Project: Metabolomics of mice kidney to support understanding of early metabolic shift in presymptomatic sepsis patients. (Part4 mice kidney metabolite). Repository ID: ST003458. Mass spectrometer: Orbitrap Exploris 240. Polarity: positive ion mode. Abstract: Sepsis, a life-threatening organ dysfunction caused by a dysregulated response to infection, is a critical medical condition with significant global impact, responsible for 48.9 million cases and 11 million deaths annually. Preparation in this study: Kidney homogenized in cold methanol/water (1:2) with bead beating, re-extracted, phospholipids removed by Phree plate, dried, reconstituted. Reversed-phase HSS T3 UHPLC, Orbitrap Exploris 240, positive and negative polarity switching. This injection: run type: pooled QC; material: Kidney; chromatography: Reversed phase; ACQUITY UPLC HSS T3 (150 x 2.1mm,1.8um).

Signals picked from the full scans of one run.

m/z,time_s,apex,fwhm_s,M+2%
132.998,61,8.1e5,3,22
234.961,61,6.6e5,3,13
102.970,61,6.1e5,3,-
148.976,61,4.7e5,3,-
68.982,61,4.2e5,3,-
116.986,61,3.4e5,3,-
248.900,61,3.3e5,3,-
232.999,61,3.2e5,3,-
232.928,61,3.1e5,3,-
220.981,61,2.5e5,3,-
86.009,61,2.5e5,3,-
151.009,61,2.5e5,3,-
219.984,61,2.4e5,2,-
232.923,61,2.3e5,4,19
214.918,61,2.2e5,3,-
89.107,62,7.2e5,3,-
69.045,63,4.1e5,10,-
191.139,63,2.9e5,3,-
627.201,63,2.8e5,3,-
116.071,64,7.4e5,3,-
133.097,64,7.2e5,3,-
163.108,64,2.7e5,3,-
115.087,64,2.5e5,3,-
298.187,65,9.5e5,3,-
148.116,65,4.2e5,5,-
174.938,65,2.0e6,3,-
106.951,65,2.0e6,3,-
190.912,65,1.9e6,3,-
142.948,65,1.9e6,3,-
212.852,65,1.5e6,2,-
124.923,65,1.4e6,3,-
185.069,65,1.2e6,3,-
120.966,65,7.8e5,3,-
198.876,65,7.6e5,2,-
300.863,65,6.5e5,2,-
278.881,65,6.0e5,3,-
316.837,65,5.1e5,2,-
262.907,65,4.9e5,2,-
182.902,65,4.3e5,2,-
320.868,65,3.3e5,3,-
304.895,65,3.1e5,3,-
490.809,65,2.4e5,3,-
158.922,66,1.0e6,3,-
174.896,66,8.5e5,3,-
84.911,66,3.7e5,3,-
294.855,66,3.1e5,3,-
214.850,66,3.1e5,3,-
96.922,67,1.3e6,3,-
221.025,67,9.4e5,2,-
412.113,67,2.0e6,3,-
285.121,67,1.3e6,3,-
263.013,67,7.9e5,3,-
278.987,67,5.0e5,3,-
195.003,67,3.1e5,3,-
303.214,67,2.3e5,4,-
133.061,68,1.9e6,3,-
169.986,68,1.6e6,3,-
88.039,68,1.5e6,3,-
185.960,68,1.4e6,3,-
163.978,68,1.2e6,3,-
108.011,68,9.0e5,2,-
178.059,68,7.1e5,2,-
161.128,68,7.0e5,3,-
201.934,68,6.6e5,3,-
217.032,68,5.3e5,3,-
173.021,68,5.0e5,4,-
213.098,68,4.3e5,3,-
155.043,68,4.1e5,2,-
194.033,68,2.6e5,2,-
181.071,68,2.4e5,3,-
212.077,68,2.3e5,4,-
256.129,68,2.3e5,4,-
116.034,69,7.9e5,4,-
74.024,69,4.9e5,4,-
157.074,69,4.5e5,3,-
95.060,69,4.3e5,3,-
87.055,69,4.0e5,3,-
523.048,69,3.6e5,2,-
273.019,69,3.3e5,2,-
376.051,69,2.9e5,2,-
501.066,69,2.8e5,2,-
83.060,69,2.8e5,4,-
206.055,69,2.7e5,3,-
127.021,69,2.5e5,3,-
310.113,69,9.3e5,5,-
196.968,69,4.1e5,4,-
282.155,69,3.7e5,3,-
373.068,69,3.6e5,3,-
262.140,69,3.6e5,4,-
193.082,69,2.8e5,3,-
86.096,69,2.4e5,4,-
218.150,70,1.4e6,6,-
290.100,70,7.8e5,3,-
220.093,70,2.4e5,3,-
279.155,70,8.1e5,3,-
243.109,70,7.1e5,3,-
248.161,70,6.1e5,3,-
118.086,70,5.9e5,3,-
189.980,70,4.8e5,3,-
219.134,70,4.7e5,3,-
74.060,70,4.2e5,3,-
297.105,70,2.6e5,3,-
262.151,71,9.0e5,3,-
148.097,71,7.3e5,3,-
326.108,71,6.2e5,3,-
276.155,71,5.6e5,5,-
257.125,71,4.3e5,3,-
290.087,71,3.7e5,4,-
308.098,71,3.7e5,3,-
177.087,72,5.3e5,4,-
236.113,72,3.3e5,5,-
132.065,72,3.0e5,4,-
116.070,72,1.1e6,3,-
121.099,72,1.0e6,3,-
275.173,72,7.9e5,4,-
237.181,72,5.5e5,3,-
157.108,72,5.0e5,3,-
119.118,72,3.3e5,3,-
247.058,72,2.8e5,3,-
162.124,73,1.8e6,4,-
158.092,73,1.2e6,4,-
176.116,73,9.2e5,3,-
198.124,74,1.9e6,3,-
164.109,74,7.8e5,3,-
247.985,74,7.5e5,3,-
153.092,74,6.3e5,3,-
76.076,74,5.9e5,3,-
349.033,74,5.6e5,3,-
282.118,74,3.8e5,3,-
210.134,74,3.2e5,3,-
229.975,74,2.6e5,3,-
145.049,74,2.4e5,4,-
109.076,74,2.4e5,4,-
264.108,74,1.7e6,3,-
180.087,74,7.8e5,5,-
132.102,74,7.6e5,4,-
183.086,74,6.0e5,3,-
134.117,74,5.8e5,5,-
104.070,74,4.4e5,4,-
232.140,74,4.2e5,5,-
262.151,75,1.2e6,3,-
234.108,75,5.4e5,3,-
74.096,75,4.3e5,3,-
141.999,76,1.1e6,3,-
205.068,76,8.4e5,3,-
335.193,76,7.0e5,3,-
160.964,76,3.7e5,3,-
123.988,76,3.2e5,4,-
389.132,76,3.0e5,5,-
222.183,77,3.0e5,3,-
310.113,77,2.9e5,3,-
205.082,77,2.8e5,3,-
289.162,77,2.2e5,4,-
203.053,78,6.1e5,5,-
90.091,78,3.5e5,5,-
237.181,78,6.9e5,5,-
190.107,79,7.5e5,5,-
189.016,79,4.0e5,2,-
233.063,79,2.5e5,3,-
244.079,80,9.8e5,3,-
259.086,80,9.6e5,3,-
260.053,80,6.3e5,3,-
194.102,80,5.9e5,3,-
133.050,80,5.7e5,4,-
176.092,80,5.5e5,3,-
250.985,80,4.5e5,3,-
132.066,80,4.3e5,4,-
262.103,80,3.3e5,6,-
241.129,80,3.0e5,3,-
159.076,80,2.9e5,4,-
220.071,80,2.6e5,3,-
391.009,80,2.3e5,3,-
395.048,80,1.8e6,2,-
204.087,80,1.4e6,3,-
147.076,80,1.3e6,2,-
177.087,80,1.2e6,3,-
150.076,80,1.1e6,4,-
166.053,80,1.0e6,3,-
224.993,80,7.4e5,3,-
86.096,80,7.4e5,3,-
315.168,80,7.0e5,3,-
139.015,80,6.1e5,3,-
186.076,80,5.9e5,3,-
852.963,80,5.6e5,2,-
222.097,80,3.7e5,3,-
199.086,80,3.3e5,3,-
115.039,80,2.4e5,3,-
146.081,80,2.3e5,3,-
426.985,81,7.9e5,3,-
286.962,81,7.3e5,3,-
169.026,81,3.0e5,3,-
258.966,81,2.4e5,3,-
170.092,82,1.2e6,3,-
290.100,82,7.8e5,3,-
175.071,82,3.1e5,3,-
69.033,82,8.5e5,3,-
276.167,82,8.5e5,3,-
303.178,82,8.0e5,3,-
130.086,82,4.7e5,4,-
264.108,82,3.7e5,3,-
159.051,82,2.8e5,3,-
116.045,82,2.4e5,3,-
117.959,83,1.3e6,4,-
291.130,83,1.1e6,3,-
204.098,83,2.6e5,5,-
192.980,83,2.2e5,3,-
341.331,84,1.4e6,3,-
69.137,84,1.1e6,3,-
172.166,84,9.6e5,3,-
111.148,84,6.7e5,3,-
288.248,84,6.5e5,3,-
73.969,84,4.8e5,25,-
191.103,84,4.1e5,3,-
275.135,84,3.2e5,3,-
102.091,84,2.0e6,4,-
323.218,84,1.7e6,3,-
85.028,84,1.2e6,4,-
163.110,84,1.1e6,3,-
279.191,84,4.9e5,3,-
188.176,85,1.0e6,3,-
203.086,85,7.7e5,5,-
69.045,85,7.2e5,6,-
248.124,85,4.5e5,3,-
245.077,85,2.9e5,2,-
263.087,85,2.7e5,2,-
247.042,86,6.7e5,3,-
235.092,86,5.6e5,3,-
114.091,87,1.1e6,3,-
304.162,88,1.3e6,3,-
204.087,88,1.0e6,5,-
222.097,88,6.4e5,4,-
205.082,88,3.3e5,3,-
260.053,88,3.2e5,4,-
72.081,88,2.4e5,4,-
337.161,88,1.7e6,3,-
215.995,88,1.2e6,3,-
285.053,88,9.5e5,3,-
161.092,88,8.1e5,3,-
399.108,88,7.8e5,3,-
162.076,88,5.2e5,3,-
231.134,88,4.2e5,3,-
144.065,88,3.2e5,4,-
221.113,88,2.8e5,3,-
685.166,88,2.6e5,2,-
186.076,89,4.6e5,5,-
331.059,89,2.5e5,3,-
244.079,90,8.6e5,5,-
120.066,90,3.5e5,3,-
189.135,90,1.4e6,3,-
168.087,90,1.2e6,3,-
150.076,90,6.9e5,3,-
176.128,91,1.5e6,3,-
89.964,91,4.8e5,24,-
132.066,91,2.3e5,5,-
69.045,92,4.8e5,5,-
227.125,93,5.5e5,2,-
192.123,93,5.3e5,3,-
273.119,93,3.8e5,3,-
117.959,93,1.4e6,7,-
133.074,93,1.2e6,4,-
134.027,93,8.2e5,2,-
218.150,93,8.2e5,2,-
259.140,93,5.3e5,2,-
130.086,93,5.1e5,3,-
162.956,93,5.0e5,3,-
204.123,93,4.9e5,3,-
252.163,93,4.0e5,2,-
308.134,93,3.2e5,2,-
296.134,93,3.1e5,4,-
186.112,93,3.0e5,2,-
232.118,93,2.9e5,2,-
88.021,93,2.5e5,3,-
232.001,93,2.5e5,4,-
163.940,93,2.4e5,3,-
297.145,93,2.3e5,2,-
245.136,93,2.3e5,2,-
102.055,93,2.3e5,3,-
219.097,94,1.9e6,3,-
143.081,94,1.4e6,3,-
201.087,94,1.1e6,3,-
191.103,94,9.3e5,3,-
249.108,94,7.5e5,3,-
244.165,94,5.7e5,3,-
100.076,94,4.4e5,3,-
148.060,94,4.0e5,3,-
70.066,94,3.5e5,6,-
188.128,94,3.3e5,3,-
218.113,94,2.9e5,3,-
74.096,95,2.4e5,7,-
255.145,95,1.4e6,3,-
244.129,95,3.2e5,3,-
210.061,95,3.2e5,4,-
260.197,95,2.5e5,3,-
292.103,95,2.5e5,3,-
169.097,96,2.0e6,3,-
152.071,96,1.0e6,3,-
225.123,97,5.2e5,3,-
361.165,97,4.1e5,3,-
102.091,97,7.5e5,3,-
521.106,97,2.8e5,3,-
277.103,98,5.6e5,3,-
171.076,98,5.6e5,3,-
259.093,98,4.8e5,3,-
247.140,98,3.3e5,3,-
260.124,98,2.9e5,3,-
161.092,99,1.9e6,4,-
117.959,99,1.2e6,3,-
222.112,99,9.6e5,15,-
144.065,99,1.4e6,4,-
84.044,99,3.8e5,16,-
148.133,100,5.8e5,4,-
217.118,100,5.4e5,4,-
175.108,100,4.9e5,4,-
217.068,101,4.0e5,4,-
236.113,101,2.9e5,8,-
288.228,101,2.4e5,4,-
163.060,101,2.3e5,4,-
80.049,102,5.1e5,4,-
188.115,102,3.7e5,4,-
303.166,102,3.6e5,4,-
375.224,102,2.6e5,4,-
74.096,103,1.2e6,2,-
89.964,104,5.6e5,16,-
189.123,104,4.4e5,4,-
95.060,104,3.0e5,2,-
248.113,105,6.4e5,4,-
190.144,105,2.4e5,4,-
116.071,105,6.3e5,8,-
281.107,106,2.0e6,3,4
204.147,106,3.8e5,3,-
144.048,106,3.5e5,2,-
73.969,106,3.1e5,11,-
302.067,106,2.3e5,3,-
176.139,107,1.1e6,3,-
69.045,107,4.8e5,15,-
198.087,107,4.6e5,3,-
117.066,107,4.4e5,3,3
187.108,107,1.8e6,3,-
232.129,107,9.2e5,3,-
171.076,107,3.8e5,4,-
317.193,107,2.6e5,3,-
179.128,107,2.3e5,14,-
72.080,108,1.0e6,3,-
80.049,108,9.4e5,6,-
375.710,108,5.7e5,3,-
173.092,108,3.0e5,3,-
229.129,109,2.0e6,3,-
229.118,109,1.6e6,3,-
399.145,109,9.5e5,3,-
278.117,109,5.7e5,3,-
253.130,109,2.0e6,3,-
324.059,109,4.3e5,3,-
235.119,109,2.8e5,3,-
269.113,109,2.8e5,3,-
301.151,109,2.5e5,3,-
116.107,110,1.8e6,3,-
255.098,110,8.4e5,3,-
289.085,110,8.2e5,3,-
218.011,110,8.1e5,3,9
406.163,110,7.7e5,3,-
123.055,110,6.3e5,4,-
405.156,110,5.6e5,3,-
693.233,110,3.9e5,3,-
460.083,110,3.2e5,3,-
522.235,110,2.5e5,3,-
577.162,110,2.3e5,3,-
160.133,111,1.3e6,3,-
176.164,111,7.7e5,3,-
311.127,111,2.5e5,3,-
278.153,112,1.3e6,3,5
177.087,112,1.1e6,3,-
287.117,112,3.0e5,3,-
80.049,113,1.3e6,12,-
144.048,113,1.2e6,3,-
358.113,113,7.8e5,4,-
104.071,113,6.5e5,3,-
289.187,113,3.9e5,3,-
256.275,114,5.3e5,3,-
245.113,114,4.3e5,3,-
207.098,114,3.5e5,3,-
255.145,114,3.0e5,3,-
167.091,114,2.9e5,18,-
140.143,114,2.7e5,3,-
244.112,114,2.4e5,2,-
246.156,114,1.4e6,3,-
261.145,114,8.7e5,3,-
185.128,114,2.4e5,9,-
134.081,115,1.2e6,2,-
131.118,115,6.0e5,4,-
74.060,115,3.1e5,4,-
74.096,115,2.8e5,36,-
174.087,115,2.7e5,3,-
241.130,115,2.6e5,3,-
369.250,115,2.5e5,7,-
73.969,116,3.1e5,17,-
84.044,116,1.3e6,4,-
145.050,116,8.2e5,4,-
289.187,116,5.1e5,4,-
75.026,116,2.8e5,4,-
132.958,116,2.7e5,33,-
